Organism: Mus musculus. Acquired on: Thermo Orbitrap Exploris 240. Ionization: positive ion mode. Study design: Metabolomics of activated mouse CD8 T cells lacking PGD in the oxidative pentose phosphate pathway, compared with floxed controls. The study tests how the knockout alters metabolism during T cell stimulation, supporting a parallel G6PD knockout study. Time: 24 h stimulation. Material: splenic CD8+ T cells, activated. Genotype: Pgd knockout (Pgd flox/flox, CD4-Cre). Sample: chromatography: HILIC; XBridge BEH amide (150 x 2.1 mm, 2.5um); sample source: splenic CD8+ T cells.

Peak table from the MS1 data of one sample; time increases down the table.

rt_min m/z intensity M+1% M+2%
3.15 375.098 6.1e4 - -
3.15 346.131 5.0e4 - -
3.15 195.117 4.5e4 - -
3.15 327.149 4.0e4 - -
3.15 170.081 3.8e4 - -
3.16 235.913 1.9e5 - -
3.16 121.966 1.6e5 - -
3.16 174.160 8.6e4 - -
3.16 223.045 6.3e4 - -
3.16 123.964 5.3e4 - -
3.16 694.422 4.3e4 - -
3.16 314.217 3.4e4 - -
3.18 233.915 2.4e5 - -
3.18 180.098 5.1e4 - -
3.18 650.396 4.6e4 57 -
3.22 380.164 1.8e5 19 -
3.22 461.273 5.3e4 - -
3.22 382.216 4.3e4 - -
3.22 311.163 3.9e4 - -
3.22 197.128 3.3e4 - -
3.23 169.133 8.3e4 - -
3.23 409.200 5.7e4 - -
3.23 382.200 5.7e4 - -
3.23 223.144 5.6e4 - -
3.23 606.370 4.2e4 - -
3.23 212.212 3.7e4 - -
3.23 198.160 3.5e4 - -
3.23 183.168 3.5e4 - -
3.25 652.412 4.7e4 - -
3.25 628.383 3.9e4 - -
3.25 157.129 3.8e4 - -
3.27 562.343 3.8e4 - -
3.29 476.306 1.9e5 22 -
3.29 520.332 1.3e5 27 -
3.29 584.356 3.3e4 - -
3.30 564.359 9.6e4 24 -
3.30 608.385 5.9e4 - -
3.30 200.231 3.8e4 - -
3.30 529.183 3.6e4 - -
3.32 573.238 1.5e5 31 -
